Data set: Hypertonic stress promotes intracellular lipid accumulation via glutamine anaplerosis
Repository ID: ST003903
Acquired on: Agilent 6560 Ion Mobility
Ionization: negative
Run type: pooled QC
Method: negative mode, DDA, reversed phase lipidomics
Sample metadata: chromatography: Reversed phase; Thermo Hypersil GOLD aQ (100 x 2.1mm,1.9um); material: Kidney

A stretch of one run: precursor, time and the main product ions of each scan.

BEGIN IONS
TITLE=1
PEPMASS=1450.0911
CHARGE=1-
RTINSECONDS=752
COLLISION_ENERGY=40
281.248 216
327.231 602
328.231 86
418.273 106
687.544 779
688.542 194
698.555 100
715.024 82
716.507 164
746.512 999
747.516 831
748.521 259
749.526 65
1450.081 68
END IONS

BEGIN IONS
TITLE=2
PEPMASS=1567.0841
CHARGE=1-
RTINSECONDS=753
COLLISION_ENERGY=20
449.256 45
667.994 26
749.510 26
776.547 58
810.537 22
834.515 28
835.531 999
836.537 77
861.554 56
1201.077 31
1505.028 22
1508.099 24
1521.100 32
1567.081 228
END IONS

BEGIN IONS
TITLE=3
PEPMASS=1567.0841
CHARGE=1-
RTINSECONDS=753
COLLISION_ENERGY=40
164.265 26
420.969 64
716.521 61
717.527 72
746.506 57
748.521 30
749.526 32
775.491 28
776.562 57
783.632 26
835.534 999
836.532 37
861.540 125
862.547 68
END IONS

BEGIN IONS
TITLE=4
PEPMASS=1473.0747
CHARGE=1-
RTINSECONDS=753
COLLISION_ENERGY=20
481.090 154
714.505 589
715.350 57
715.511 999
716.519 103
740.419 93
740.505 122
748.522 67
773.548 127
1099.066 67
1171.026 62
1433.061 77
1441.347 56
1473.073 948
END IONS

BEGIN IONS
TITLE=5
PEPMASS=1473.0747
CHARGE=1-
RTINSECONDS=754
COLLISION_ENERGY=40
253.217 146
254.222 87
281.248 91
377.218 36
528.014 43
587.066 34
714.505 879
715.508 999
716.515 64
740.547 56
772.529 156
773.527 67
836.539 37
925.108 29
END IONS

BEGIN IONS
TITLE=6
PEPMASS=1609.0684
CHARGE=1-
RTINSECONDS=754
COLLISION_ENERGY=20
747.521 29
772.539 38
835.522 33
835.552 43
852.570 33
860.534 35
861.451 22
861.549 999
861.881 35
862.544 126
877.643 26
885.553 21
1241.828 45
END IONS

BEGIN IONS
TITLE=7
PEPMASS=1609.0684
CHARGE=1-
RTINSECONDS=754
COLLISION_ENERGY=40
377.200 47
579.297 48
688.535 36
699.485 63
722.612 43
742.539 45
818.556 44
834.536 37
835.526 247
851.629 50
852.574 45
861.548 999
862.551 74
877.470 56
END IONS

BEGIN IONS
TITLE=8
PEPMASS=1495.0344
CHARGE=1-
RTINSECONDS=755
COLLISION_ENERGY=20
728.965 36
738.500 40
746.512 356
746.895 33
747.518 999
748.519 107
748.549 91
764.501 23
791.524 46
802.548 23
978.026 58
1191.539 35
1466.662 30
1495.026 75
END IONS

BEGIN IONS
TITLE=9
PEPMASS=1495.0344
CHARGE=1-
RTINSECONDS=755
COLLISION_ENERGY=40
301.220 58
327.225 99
327.407 54
391.223 42
483.265 44
666.504 52
691.507 36
736.527 40
746.515 518
747.518 999
748.517 47
748.634 26
764.520 289
816.557 54
END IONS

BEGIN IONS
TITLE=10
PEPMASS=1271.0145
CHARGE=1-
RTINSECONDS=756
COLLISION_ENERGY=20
465.264 26
475.372 45
747.518 999
748.527 82
905.088 22
1190.097 30
END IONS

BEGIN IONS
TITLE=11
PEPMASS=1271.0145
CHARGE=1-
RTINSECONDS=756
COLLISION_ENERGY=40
127.040 49
152.994 41
255.233 105
256.239 42
281.249 288
305.790 36
391.228 90
425.999 38
747.518 999
747.931 31
748.524 169
784.005 45
994.099 49
1110.983 28
END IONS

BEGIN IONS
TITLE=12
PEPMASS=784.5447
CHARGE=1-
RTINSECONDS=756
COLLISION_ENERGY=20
169.043 107
277.214 258
321.246 82
360.983 72
419.253 107
443.085 89
452.995 102
464.315 120
538.975 79
697.482 393
723.622 331
724.528 999
724.619 729
725.537 74
END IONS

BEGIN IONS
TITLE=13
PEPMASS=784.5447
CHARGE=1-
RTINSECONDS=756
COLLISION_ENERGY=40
152.996 93
168.041 588
169.045 146
194.046 89
224.066 177
255.231 130
277.217 999
283.264 247
427.964 178
446.297 196
464.313 280
723.615 177
724.625 387
725.628 151
END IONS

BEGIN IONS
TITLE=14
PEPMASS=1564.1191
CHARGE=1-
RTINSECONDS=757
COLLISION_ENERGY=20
279.229 247
716.510 155
743.537 206
744.543 178
746.518 145
747.519 195
772.528 610
803.592 97
804.572 136
805.576 124
848.545 131
861.550 999
890.476 298
1564.111 928
END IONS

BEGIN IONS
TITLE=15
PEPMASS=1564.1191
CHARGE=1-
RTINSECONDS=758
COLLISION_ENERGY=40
201.782 127
256.230 122
327.232 176
744.545 259
745.542 171
746.510 605
747.567 123
772.531 963
773.529 131
775.545 149
793.530 125
831.548 133
861.551 999
862.691 121
END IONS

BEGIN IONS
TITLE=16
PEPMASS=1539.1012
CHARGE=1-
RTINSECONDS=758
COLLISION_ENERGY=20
327.225 189
722.616 110
746.510 126
747.516 999
747.556 373
748.517 123
748.565 134
764.518 148
773.530 111
777.553 109
782.637 130
836.535 124
836.585 119
1539.104 754
END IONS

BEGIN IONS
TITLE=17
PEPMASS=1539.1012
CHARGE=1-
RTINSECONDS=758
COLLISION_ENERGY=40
283.241 102
369.016 82
390.998 92
687.539 242
688.545 182
746.502 242
747.521 999
748.520 177
765.516 76
772.519 131
773.538 167
776.561 76
835.537 111
862.537 90
END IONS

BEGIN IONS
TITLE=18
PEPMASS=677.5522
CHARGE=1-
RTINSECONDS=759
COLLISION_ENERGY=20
137.059 34
210.981 105
401.039 31
432.985 65
442.924 68
447.222 24
470.984 52
478.109 77
572.999 55
615.554 53
618.022 32
658.161 16
659.533 72
677.555 999
END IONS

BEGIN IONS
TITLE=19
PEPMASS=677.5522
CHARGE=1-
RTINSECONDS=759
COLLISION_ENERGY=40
112.986 128
126.900 174
146.988 120
283.181 256
334.045 103
334.996 99
344.013 88
404.978 118
411.749 283
615.552 198
634.562 195
659.540 999
660.539 148
677.549 645
END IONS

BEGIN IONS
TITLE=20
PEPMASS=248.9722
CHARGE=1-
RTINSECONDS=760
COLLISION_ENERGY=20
113.080 34
123.112 43
135.940 27
137.067 34
157.845 26
171.121 55
171.890 22
179.200 26
182.986 123
184.980 317
202.241 22
223.098 27
230.048 22
248.976 999
END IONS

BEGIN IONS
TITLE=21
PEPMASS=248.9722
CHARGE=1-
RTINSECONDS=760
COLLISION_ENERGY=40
107.974 392
114.891 338
121.988 281
130.841 336
134.900 337
144.971 645
147.190 999
159.865 309
164.920 252
173.155 252
193.158 237
196.966 617
217.202 252
243.019 397
END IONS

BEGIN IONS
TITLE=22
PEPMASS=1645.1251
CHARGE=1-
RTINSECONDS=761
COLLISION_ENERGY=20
181.907 115
814.602 44
828.581 55
853.566 57
861.458 72
861.549 999
862.544 50
870.203 52
886.546 283
887.564 562
887.655 51
888.570 69
1407.061 73
1645.129 387
END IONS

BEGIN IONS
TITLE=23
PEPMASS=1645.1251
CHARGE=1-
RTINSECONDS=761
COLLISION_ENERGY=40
117.445 126
283.243 62
324.143 57
776.555 107
827.609 77
835.522 59
859.059 34
861.550 999
862.558 141
885.551 150
886.556 184
887.563 629
888.778 47
1476.062 66
END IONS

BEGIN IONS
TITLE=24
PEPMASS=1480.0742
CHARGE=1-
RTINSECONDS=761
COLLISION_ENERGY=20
688.481 82
696.492 309
714.502 82
715.520 111
716.510 89
747.520 130
748.526 598
749.550 107
760.479 121
764.520 185
774.531 80
776.538 167
777.542 123
1480.070 999
END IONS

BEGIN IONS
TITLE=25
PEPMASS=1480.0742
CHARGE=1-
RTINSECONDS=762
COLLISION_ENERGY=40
192.184 75
252.118 108
283.240 96
327.232 82
688.538 157
696.501 257
714.505 130
716.512 121
722.514 236
747.513 297
748.528 999
749.537 107
764.525 74
777.539 75
END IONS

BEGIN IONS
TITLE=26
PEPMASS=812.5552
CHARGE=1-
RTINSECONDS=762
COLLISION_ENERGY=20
152.993 227
197.055 93
277.217 138
283.264 209
284.266 169
331.258 109
419.253 214
421.262 280
438.271 115
715.507 158
723.499 128
724.503 107
725.504 683
752.557 999
END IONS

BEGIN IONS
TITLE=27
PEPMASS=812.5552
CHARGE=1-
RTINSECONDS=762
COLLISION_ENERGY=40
152.995 674
260.245 534
277.220 894
283.263 952
284.267 999
303.234 807
304.236 398
314.983 235
331.266 872
333.280 316
420.288 308
438.296 348
439.273 457
480.272 276
END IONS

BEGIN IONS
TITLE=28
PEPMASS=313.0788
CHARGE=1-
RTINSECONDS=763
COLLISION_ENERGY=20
103.032 68
113.864 37
132.145 32
136.050 100
136.825 37
144.992 100
156.107 47
198.065 44
213.905 37
228.985 999
229.031 70
237.195 74
307.908 63
END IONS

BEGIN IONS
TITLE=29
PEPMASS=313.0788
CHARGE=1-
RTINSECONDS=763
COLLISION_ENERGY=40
140.994 362
268.122 39
273.001 999
273.092 35
283.222 28
END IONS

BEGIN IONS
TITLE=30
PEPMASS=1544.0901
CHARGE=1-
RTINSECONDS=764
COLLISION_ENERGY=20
277.211 60
539.181 79
717.525 58
722.516 58
748.502 74
760.515 999
761.457 50
761.522 146
770.533 58
786.531 364
802.561 73
812.537 53
1332.728 48
1544.097 317
END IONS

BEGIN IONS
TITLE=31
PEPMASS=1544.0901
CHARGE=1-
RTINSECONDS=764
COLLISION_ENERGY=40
281.248 87
673.477 588
699.495 294
700.523 103
716.524 192
726.547 87
760.511 999
761.514 206
776.513 97
786.528 563
810.523 126
812.525 154
1033.053 89
1473.086 85
END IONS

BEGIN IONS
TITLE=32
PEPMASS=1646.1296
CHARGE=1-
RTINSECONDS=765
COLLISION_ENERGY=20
337.365 250
828.573 181
834.508 133
845.529 151
861.550 810
862.555 999
863.582 182
871.557 212
887.565 636
888.566 574
897.569 157
1195.087 195
1586.138 267
1646.123 460
END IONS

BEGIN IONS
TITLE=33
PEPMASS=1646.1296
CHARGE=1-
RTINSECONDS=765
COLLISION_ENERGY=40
607.334 76
731.828 167
768.556 175
773.534 69
777.558 86
796.583 62
802.565 195
861.478 65
861.546 523
862.550 999
887.563 641
888.562 384
1177.063 100
1217.972 69
END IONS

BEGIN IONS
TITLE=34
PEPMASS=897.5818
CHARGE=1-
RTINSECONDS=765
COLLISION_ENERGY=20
100.934 97
112.984 232
113.985 88
185.004 51
202.994 117
217.008 59
370.972 48
498.018 116
499.014 49
537.366 83
565.313 49
821.043 58
878.068 101
897.581 999
END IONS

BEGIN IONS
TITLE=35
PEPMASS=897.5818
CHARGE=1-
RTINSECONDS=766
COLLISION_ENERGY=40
177.089 148
241.012 365
313.246 125
331.262 616
403.266 599
409.301 130
502.956 156
552.003 105
564.988 212
565.307 248
608.321 155
612.966 161
810.065 138
897.583 999
END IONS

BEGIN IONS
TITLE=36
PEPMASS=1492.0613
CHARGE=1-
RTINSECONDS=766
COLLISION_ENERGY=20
265.145 73
713.385 49
724.527 49
749.522 115
750.531 68
760.513 999
761.514 72
776.541 105
786.525 67
795.031 85
828.580 78
1196.039 55
1392.102 52
1492.063 366
END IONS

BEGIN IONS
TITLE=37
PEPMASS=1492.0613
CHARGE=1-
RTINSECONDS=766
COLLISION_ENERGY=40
242.175 113
281.249 105
303.230 121
567.995 110
673.479 324
674.475 187
689.549 123
725.521 118
738.508 155
749.530 103
750.544 126
760.511 999
774.531 109
1019.180 173
END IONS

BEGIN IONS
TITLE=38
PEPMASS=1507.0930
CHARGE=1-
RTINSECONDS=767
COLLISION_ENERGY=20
260.746 110
360.534 145
722.514 274
723.520 219
741.521 81
748.527 323
749.567 167
761.551 114
775.543 90
776.543 140
778.544 161
802.568 81
1332.640 133
1507.093 999
END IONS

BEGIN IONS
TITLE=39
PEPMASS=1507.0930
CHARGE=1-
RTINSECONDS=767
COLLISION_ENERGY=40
281.006 217
327.232 203
329.253 199
330.251 170
689.556 273
722.508 350
723.510 439
727.962 172
748.527 756
749.529 999
749.584 237
753.534 183
774.533 168
775.546 318
END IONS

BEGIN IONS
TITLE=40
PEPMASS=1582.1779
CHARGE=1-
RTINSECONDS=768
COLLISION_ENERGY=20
737.575 107
738.584 105
768.557 125
769.552 175
797.604 850
798.601 294
798.923 146
799.609 86
824.573 119
828.580 906
829.579 971
1522.155 203
1522.264 106
1582.180 999
END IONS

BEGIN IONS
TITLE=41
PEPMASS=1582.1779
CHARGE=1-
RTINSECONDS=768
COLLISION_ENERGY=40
737.580 623
738.586 531
739.584 151
768.557 756
769.557 999
770.565 191
790.534 146
797.603 202
798.600 426
816.546 170
828.577 374
829.578 434
836.588 99
1002.877 124
END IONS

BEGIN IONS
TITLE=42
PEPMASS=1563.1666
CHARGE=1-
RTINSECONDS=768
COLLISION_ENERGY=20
103.595 192
737.587 216
738.586 116
742.455 100
750.535 372
778.532 109
786.532 72
796.595 197
797.600 999
798.601 164
810.562 844
811.564 69
1503.137 87
1563.160 558
END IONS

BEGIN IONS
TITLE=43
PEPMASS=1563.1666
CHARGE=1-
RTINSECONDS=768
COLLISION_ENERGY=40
283.266 72
288.291 251
303.233 175
598.357 67
723.497 120
737.582 738
738.586 177
742.534 66
750.543 999
751.540 136
797.608 173
810.525 265
810.567 160
811.530 130
END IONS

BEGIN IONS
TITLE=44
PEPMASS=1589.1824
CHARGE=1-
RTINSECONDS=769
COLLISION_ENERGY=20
541.881 150
737.580 434
775.553 131
776.561 289
797.605 794
804.557 103
834.515 105
835.532 102
836.577 999
837.585 142
1272.975 92
1529.168 111
1530.179 94
1589.188 537
END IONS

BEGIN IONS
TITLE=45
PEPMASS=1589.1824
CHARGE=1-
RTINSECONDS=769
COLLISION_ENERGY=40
132.711 132
303.229 108
329.246 87
737.583 837
769.549 77
776.557 999
777.559 183
796.581 75
797.606 208
798.607 78
803.556 112
836.580 283
863.552 68
864.560 100
END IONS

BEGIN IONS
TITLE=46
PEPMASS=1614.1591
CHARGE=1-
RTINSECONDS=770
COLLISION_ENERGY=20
364.593 32
769.554 22
797.610 22
854.556 27
861.551 999
861.812 30
862.180 20
862.553 172
863.569 20
997.797 44
1555.186 24
1614.155 217
END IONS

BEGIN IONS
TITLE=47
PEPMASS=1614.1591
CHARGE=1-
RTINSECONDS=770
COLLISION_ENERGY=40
464.998 35
768.563 24
769.554 52
770.565 26
819.525 28
861.550 999
861.974 24
862.552 173
864.059 20
888.555 44
889.557 22
902.119 22
911.568 30
1192.980 23
END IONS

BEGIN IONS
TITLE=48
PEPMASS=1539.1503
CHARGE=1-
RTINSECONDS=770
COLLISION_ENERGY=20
288.292 37
700.589 40
737.576 49
748.523 62
748.551 35
781.037 48
786.526 999
787.551 184
790.546 43
797.598 98
798.604 57
816.539 46
1477.128 32
1539.142 288
END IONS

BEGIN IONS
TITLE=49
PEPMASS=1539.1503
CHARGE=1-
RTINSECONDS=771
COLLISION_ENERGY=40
329.245 70
417.240 122
437.263 72
517.344 95
687.530 68
699.493 226
726.550 304
737.583 285
748.526 88
786.531 999
787.527 147
787.573 74
791.486 63
797.603 210
END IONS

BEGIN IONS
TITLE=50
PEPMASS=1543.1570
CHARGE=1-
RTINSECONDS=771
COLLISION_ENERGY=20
152.996 129
329.247 151
730.543 308
737.582 498
738.584 128
788.573 119
789.534 159
789.582 98
790.506 789
790.560 999
791.564 156
797.604 844
1483.123 139
1543.157 594
END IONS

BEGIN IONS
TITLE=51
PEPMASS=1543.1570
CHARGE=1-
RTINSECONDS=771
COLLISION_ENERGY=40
241.216 115
717.531 95
722.510 235
723.518 96
730.537 999
731.537 184
737.581 473
760.511 97
790.493 96
790.553 367
791.536 127
797.607 241
1029.303 107
1356.219 79
END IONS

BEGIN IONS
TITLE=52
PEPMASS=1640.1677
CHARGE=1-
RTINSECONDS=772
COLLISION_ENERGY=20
266.772 46
606.572 84
647.565 30
855.584 99
885.178 26
885.544 33
886.845 35
887.564 999
888.088 37
888.156 28
888.564 286
889.124 29
890.059 58
1640.167 294
END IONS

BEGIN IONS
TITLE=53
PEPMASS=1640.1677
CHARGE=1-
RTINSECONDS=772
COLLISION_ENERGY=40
241.005 29
328.191 54
581.311 31
581.718 24
854.585 20
885.541 34
886.546 25
887.564 999
888.565 113
889.572 41
1102.540 57
1460.742 47
1478.147 26
END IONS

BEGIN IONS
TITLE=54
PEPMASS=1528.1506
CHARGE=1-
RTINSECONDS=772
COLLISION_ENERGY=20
294.826 146
722.514 190
760.519 99
774.539 819
775.552 894
776.541 331
777.106 52
786.529 100
796.591 137
797.600 83
798.597 157
838.589 67
1468.112 75
1528.146 999
END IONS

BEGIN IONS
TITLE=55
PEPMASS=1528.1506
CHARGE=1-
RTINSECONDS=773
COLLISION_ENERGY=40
329.251 309
330.255 64
462.295 52
736.576 57
737.579 122
739.598 70
774.546 238
775.546 999
776.553 205
779.544 53
796.598 76
798.599 64
802.886 58
977.583 57
END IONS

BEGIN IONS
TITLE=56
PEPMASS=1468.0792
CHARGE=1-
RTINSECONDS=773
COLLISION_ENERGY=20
253.217 87
303.228 124
430.234 83
437.148 41
710.560 70
714.505 314
715.506 168
722.512 999
723.515 197
731.082 61
741.528 70
749.536 47
1454.869 43
1468.078 827
END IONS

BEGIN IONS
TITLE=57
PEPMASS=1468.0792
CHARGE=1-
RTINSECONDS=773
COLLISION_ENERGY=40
190.995 32
196.040 38
253.215 53
259.240 52
303.234 240
436.276 36
709.558 49
710.550 70
714.510 96
715.512 140
722.511 999
723.510 114
748.524 65
1235.036 38
END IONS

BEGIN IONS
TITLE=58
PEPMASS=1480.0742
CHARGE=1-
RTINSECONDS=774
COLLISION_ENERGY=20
303.236 63
321.682 29
722.512 999
723.509 101
724.526 58
734.530 50
735.537 47
748.482 30
748.526 78
764.548 114
774.544 58
790.557 57
856.545 58
1480.071 798
END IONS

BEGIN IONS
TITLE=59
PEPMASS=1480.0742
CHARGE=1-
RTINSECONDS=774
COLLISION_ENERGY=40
260.975 66
303.233 412
304.231 47
329.252 42
418.273 46
436.281 75
714.503 93
722.512 999
723.516 39
724.513 49
730.534 48
748.521 279
749.524 38
832.623 72
END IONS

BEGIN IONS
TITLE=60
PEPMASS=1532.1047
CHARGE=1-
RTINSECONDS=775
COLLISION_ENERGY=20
218.325 84
462.297 101
722.514 172
723.502 161
742.546 70
748.532 759
749.521 70
761.498 97
774.560 66
775.556 60
778.553 75
816.507 56
1008.015 100
1532.101 999
END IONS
